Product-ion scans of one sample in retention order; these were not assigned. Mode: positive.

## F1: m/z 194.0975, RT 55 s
strong (>30%): 194.0998
medium (5-30%): 84.9293 87.0127 89.0288 107.9349 133.0620 134.8642 134.9121 135.0193 135.9655 136.0237 137.9385 138.9852 148.9725 154.9416 164.9441

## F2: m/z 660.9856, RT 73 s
strong (>30%): 418.5010 463.1975 547.7974 622.0375 640.9900 643.9976 659.1396 660.9800
medium (5-30%): 254.9276 292.9520 413.7245 419.7691 433.7951 448.9016 488.8199 513.0312 528.7516 534.9328 566.7445 570.0178 574.9707 624.4019

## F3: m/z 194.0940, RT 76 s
strong (>30%): 135.0196 194.0978
medium (5-30%): 84.9290 100.9379 107.9330 107.9553 108.9438 113.9391 134.9169 141.9475 149.1129 154.0021 156.9379 164.9633 166.0337 170.9462
weak (<5%): 107.0204

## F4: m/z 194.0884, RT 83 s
strong (>30%): 84.9287 94.0011 99.9586 110.9453 130.9750 134.0451 135.0235 140.9464 150.9826 151.0726 164.9628 169.9499 170.9568 174.9742 176.9569 176.9938 187.9061
medium (5-30%): 160.9389

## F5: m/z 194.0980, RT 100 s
strong (>30%): 135.0183 194.0987
medium (5-30%): 84.9276 108.9624 130.9733 134.9175 136.0236 136.9089 146.9459 151.9252 152.9294 164.9605 174.9743 177.0007 177.9473

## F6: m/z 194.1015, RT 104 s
strong (>30%): 135.0190 194.0986
medium (5-30%): 107.0216 130.9793 148.9874 153.9530 164.9602 183.9138 188.9046
weak (<5%): 116.9036 136.0226

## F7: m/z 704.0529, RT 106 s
strong (>30%): 644.0143
medium (5-30%): 86.0680 366.9746 479.0912 556.8547 645.0060
weak (<5%): 254.9213 350.8445 378.7367 421.8213 427.7701 463.4211 486.4717 518.6766 530.9864 556.8007 602.0237 605.7582 646.0289 648.7271 659.8000 683.7031

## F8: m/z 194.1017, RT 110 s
strong (>30%): 135.0198 194.1023
medium (5-30%): 109.9003 121.0173 128.9386 130.9768 131.9828 147.9534 154.9428 166.9314 170.9512

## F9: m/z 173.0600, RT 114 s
strong (>30%): 131.9803 149.9920
medium (5-30%): 84.9274 87.9826 116.0523 121.9928 125.9576 126.9651 131.9078 142.8611 149.9166 150.9943 154.9415 173.0571
weak (<5%): 123.9414

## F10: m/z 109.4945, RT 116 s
strong (>30%): 86.9733
medium (5-30%): 74.9795 76.9885 77.9679 81.9694 82.9677 88.0207 90.9588 95.9800 96.9695 107.9889

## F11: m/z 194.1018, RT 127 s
strong (>30%): 194.0996
medium (5-30%): 84.9290 99.9628 108.9639 130.9736 132.9979 134.9161 135.0208 136.9307 139.9397 149.9669 152.9241 171.9422 171.9654 178.8998
weak (<5%): 114.9822

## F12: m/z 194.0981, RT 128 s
strong (>30%): 194.1002
medium (5-30%): 112.9597 120.9281 128.9945 135.0195 144.9400 148.9682 152.9221 159.9622 170.9480 171.9386 179.0489
weak (<5%): 84.9359 101.9238 116.9602 132.9204 136.9098 144.9856 161.9364 166.9999 176.9875

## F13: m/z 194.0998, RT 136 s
strong (>30%): 194.0989
medium (5-30%): 84.9322 107.0442 108.9721 115.9226 135.0214 141.0069 148.9716 151.0751 152.9293 164.9475 165.9666 166.9932
weak (<5%): 107.9364 135.0577 150.9320 154.9254 175.0155 175.9168 184.9115

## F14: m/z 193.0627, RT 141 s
strong (>30%): 128.9366 135.0216 193.0646
medium (5-30%): 80.9639 84.9283 98.9755 99.9565 118.0109 142.9592 148.9893 151.0444 152.9195 154.9488 164.0747 164.9635 168.9211 170.9386 178.9493 181.8940

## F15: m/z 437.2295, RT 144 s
strong (>30%): 437.2267
medium (5-30%): 156.9972 176.9849 188.9014 214.8952 224.9951 230.8438 232.9105 243.0455 253.0625 295.9151 296.8583 299.8686 304.9839 314.8047 318.0264 337.8667 349.0696 354.9177 362.8980 381.8514 394.9536

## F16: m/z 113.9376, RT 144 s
strong (>30%): 113.9384
medium (5-30%): 90.9158 100.9143
weak (<5%): 94.9960

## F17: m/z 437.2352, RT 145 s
strong (>30%): 94.9516 109.0358 124.9642 130.9784 133.0663 185.8268 224.9237 271.8104 278.0098 284.9936 299.9794 308.8412 310.1393 316.7879 318.8436 324.0932 350.8601 361.9104 371.8217 375.8237 400.8759 413.4791

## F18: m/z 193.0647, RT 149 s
strong (>30%): 90.9461 98.9572 123.9387 133.9495 135.0212 149.9877 151.8421 164.9631 167.0019 168.9476 170.9420 170.9629 176.9083 176.9560 176.9836 180.9271 193.0638
medium (5-30%): 80.9165 134.9162

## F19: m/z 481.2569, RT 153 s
strong (>30%): 481.2580
medium (5-30%): 176.8620 223.0914 291.8495 296.8930 306.9460 325.9994 357.8578 366.9472 376.0746 404.8515 412.9393 416.9974 423.4741 424.1605 428.8644 428.9519 434.3368 440.4074 454.8656 456.8751 473.0936

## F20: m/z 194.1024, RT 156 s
strong (>30%): 135.0192 194.0993
medium (5-30%): 84.9262 85.0007 107.0222 130.9741 132.9869 151.9142 152.9206 153.0339 154.9568 155.8771 160.9728 170.9379
weak (<5%): 162.8792 178.9464

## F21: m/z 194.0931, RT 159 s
strong (>30%): 84.9330 89.0297 101.9160 110.9510 115.9689 132.0022 135.0260 149.0096 152.9679 170.9534 180.0621 185.9855
medium (5-30%): 109.9423 164.9593 178.9483

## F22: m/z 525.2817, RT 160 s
strong (>30%): 525.2831
medium (5-30%): 84.0502 114.0269 115.9338 134.9814 151.0157 162.8972 222.9826 230.8997 304.8851 314.8759 331.1994 357.3802 358.8943 359.2116 369.8580 377.8920 422.9600 460.8802 467.8191 470.8668 487.1904

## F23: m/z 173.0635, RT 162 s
strong (>30%): 131.9793 149.9907
medium (5-30%): 84.9290 87.9863 103.9805 107.9524 118.8818 121.9953 125.9634 127.0516 130.9415 130.9804 131.9051 132.9055 143.9510 143.9722 148.9887 149.9199 152.0412 154.9489 173.0638
weak (<5%): 132.9491

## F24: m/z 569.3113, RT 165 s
strong (>30%): 569.3113
medium (5-30%): 174.0362 204.9233 250.9341 276.0350 294.9276 304.3496 361.8923 390.4256 406.2041 426.4486 428.7566 434.8628 454.8462 464.5030 464.7157 471.8609 482.8450 491.4135 526.9390 530.9688 545.1357

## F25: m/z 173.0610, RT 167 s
strong (>30%): 131.9794 173.0593
medium (5-30%): 87.9819 90.8732 103.9836 115.9317 116.9963 118.9567 121.9933 130.9061 131.9058 137.9374 143.9780 149.9152 149.9898 154.9462
weak (<5%): 132.8575

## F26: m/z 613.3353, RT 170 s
strong (>30%): 613.3334
medium (5-30%): 82.9145 140.9155 200.9548 246.8658 328.2815 333.9305 354.7408 376.8372 417.8108 418.2107 428.8737 445.0447 473.1453 476.9311 506.7476 512.9805 515.7870 545.4210 550.8419 556.9432 572.3470

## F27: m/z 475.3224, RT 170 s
strong (>30%): 475.3195
medium (5-30%): 84.0494 90.9483 114.8955 175.0758 208.0869 222.8478 228.9904 270.8676 287.9410 289.0098 309.8924 376.9259 378.8163 392.9236 405.9946 426.0364 427.8428 431.8568 434.6992 446.3265 457.9440

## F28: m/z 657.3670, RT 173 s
strong (>30%): 657.3673
medium (5-30%): 90.9467 124.9687 216.0880 464.8242 475.8347 476.8749 481.2720 495.9801 507.9451 514.9349 539.8124 562.7773 583.7308 593.6027 593.7589 610.6986 617.8181 619.8474 621.9723 622.0264 626.2016

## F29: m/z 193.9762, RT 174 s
strong (>30%): 114.9452 135.0201 136.0212 164.9058 175.0594
medium (5-30%): 100.0473 100.0826 105.0419 107.9424 126.9064 130.9762 151.9262 164.9635 170.9348 171.9835

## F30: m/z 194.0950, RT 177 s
strong (>30%): 84.9363 130.9762 135.0193 162.0405 166.9624
medium (5-30%): 118.9243 125.9625 140.9976 152.9448 156.9469 164.0067 177.0318

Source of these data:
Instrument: maXis
Run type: blank
Study: 20200205 FecalKit LCMS Evaluation
Keywords: fecal, swabs
MassIVE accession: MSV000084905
